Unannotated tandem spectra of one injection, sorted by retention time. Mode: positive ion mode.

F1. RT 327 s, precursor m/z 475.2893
mz,intensity
475.289,100
430.289,4
429.283,17
228.025,6

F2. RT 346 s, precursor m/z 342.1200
mz,intensity
342.121,11
340.118,1
340.057,5
335.104,4
334.098,22
333.116,6
332.057,2
329.110,2
328.104,18
319.101,6
317.092,3
316.089,16
314.090,17
306.104,1
305.085,4
299.086,2
298.078,7
294.103,1
292.108,1
287.112,1
286.112,6
280.068,4
270.105,3
269.103,20
268.100,100
268.029,2
242.115,1
240.105,1
212.111,11
184.116,6

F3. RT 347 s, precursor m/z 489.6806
mz,intensity
489.681,8
389.112,2
388.109,8
378.087,2
370.099,2
360.079,2
344.118,2
343.123,12
342.121,100
335.107,2
334.102,8
333.344,2
333.116,43
330.102,1
329.108,5
328.105,49
320.105,1
319.101,15
316.088,6
315.093,2
314.090,24
305.085,5
298.077,2
286.111,2
269.104,6
268.100,34

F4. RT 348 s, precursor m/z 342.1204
mz,intensity
342.117,11
340.138,2
340.060,10
335.106,2
334.099,25
333.117,5
328.105,15
326.047,3
319.100,2
317.091,4
316.088,28
314.088,14
305.082,2
299.086,2
298.077,9
292.089,2
286.107,8
283.098,1
280.069,3
270.090,1
269.104,21
268.100,100
242.116,2
241.112,3
240.104,1
213.116,1
212.110,7
184.115,3

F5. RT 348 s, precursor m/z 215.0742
mz,intensity
213.115,11
212.110,100
196.115,5
190.117,2
190.090,2
189.117,2
188.108,3
185.121,10
184.116,97
172.116,2
171.107,2
168.084,2
167.078,2
162.094,9
162.062,2
156.085,6
155.079,2
139.031,3
121.021,5
103.012,10
98.982,3
85.004,2
84.966,3
56.973,3

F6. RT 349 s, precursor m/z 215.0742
mz,intensity
213.115,12
212.111,94
200.027,2
196.111,2
193.952,2
190.128,3
188.110,3
185.119,9
184.116,100
182.099,2
172.115,3
171.105,2
168.086,3
162.096,10
158.918,2
156.085,5
154.068,3
139.032,3
129.071,2
128.989,2
121.022,3
103.011,7
85.003,4
84.966,7
56.974,3

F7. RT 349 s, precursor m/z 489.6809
mz,intensity
489.678,7
389.111,1
388.108,7
378.090,2
370.102,2
360.077,2
344.118,2
343.123,10
342.120,100
336.120,1
335.108,2
334.101,7
333.829,1
333.349,2
333.318,1
333.116,37
330.101,1
329.110,6
328.104,43
320.104,1
319.334,1
319.100,14
316.089,6
315.093,2
314.089,27
305.085,4
298.078,2
286.112,3
269.103,7
268.100,33

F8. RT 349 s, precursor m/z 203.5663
mz,intensity
196.117,6
185.118,6
184.117,100
183.105,4
156.086,5

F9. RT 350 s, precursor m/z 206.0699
mz,intensity
196.116,5
185.120,22
184.116,100
180.085,4
174.987,5
156.087,5
121.023,5
103.013,11
84.967,14

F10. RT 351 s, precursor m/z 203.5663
mz,intensity
189.550,6
184.116,100
103.012,8

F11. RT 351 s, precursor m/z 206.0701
mz,intensity
185.119,7
184.116,100
183.107,5
162.062,4
156.085,4
121.020,8
103.011,4
102.975,5
85.002,4
84.967,4

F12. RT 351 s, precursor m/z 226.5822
mz,intensity
212.112,100
200.950,14
184.116,62
174.985,15
116.975,22
113.970,15

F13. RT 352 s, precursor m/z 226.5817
mz,intensity
212.111,87
184.114,100
181.050,33
116.976,43
103.011,28

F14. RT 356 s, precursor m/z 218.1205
mz,intensity
218.121,43
213.112,21
212.111,100
188.114,7
185.120,11
184.116,69
162.095,25
121.022,12
103.010,14
98.980,8

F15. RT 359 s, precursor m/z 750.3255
mz,intensity
712.958,4
711.960,17
438.198,6
437.196,25
338.130,3
337.127,22
336.124,100

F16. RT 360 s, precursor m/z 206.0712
mz,intensity
185.121,22
184.115,100
102.974,15
84.965,32

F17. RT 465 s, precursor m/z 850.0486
mz,intensity
850.041,3
809.007,14
808.935,3
808.002,100
203.134,2
87.051,3

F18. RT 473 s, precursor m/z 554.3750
mz,intensity
554.373,100
552.640,4
551.639,5

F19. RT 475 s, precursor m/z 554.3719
mz,intensity
554.372,100
551.628,11
175.132,5

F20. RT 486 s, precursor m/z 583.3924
mz,intensity
583.393,100

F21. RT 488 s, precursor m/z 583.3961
mz,intensity
583.396,100
175.134,3
117.096,3

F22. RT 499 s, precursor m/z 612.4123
mz,intensity
612.414,100
175.137,4
117.096,4

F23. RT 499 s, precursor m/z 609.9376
mz,intensity
175.136,71
117.099,100

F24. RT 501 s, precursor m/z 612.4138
mz,intensity
612.415,100
505.332,3
389.252,3
175.138,3
117.094,5

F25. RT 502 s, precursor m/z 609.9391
mz,intensity
117.096,100

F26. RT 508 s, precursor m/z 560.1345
mz,intensity
560.132,100
557.366,6
359.070,8
358.068,25
357.073,20
356.068,8
354.085,6
302.059,7
300.058,6
299.065,15
288.010,9
287.014,11
285.016,6
227.047,9
226.054,7
225.062,9
224.069,11
223.066,17
184.894,10

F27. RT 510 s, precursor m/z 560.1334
mz,intensity
560.130,100
358.071,12
357.071,15
356.077,11
302.063,13
301.068,14
300.062,11
299.069,12
287.016,14
286.015,12
227.051,9
225.070,15
224.067,16
223.066,12

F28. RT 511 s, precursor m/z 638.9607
mz,intensity
637.433,72
637.397,41
233.177,44
175.135,41
117.096,100

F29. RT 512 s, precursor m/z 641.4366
mz,intensity
641.437,100
621.409,3
391.311,3
233.181,3
175.138,5
137.011,2
117.094,4
81.038,2

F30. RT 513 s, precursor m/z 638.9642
mz,intensity
637.406,37
389.255,35
175.139,89
117.095,100

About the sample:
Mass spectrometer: impact
Preparation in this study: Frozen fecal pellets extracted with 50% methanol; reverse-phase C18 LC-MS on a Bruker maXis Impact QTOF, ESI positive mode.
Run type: pooled QC
Method: LC-MS C18 positive ESI, maXis Impact
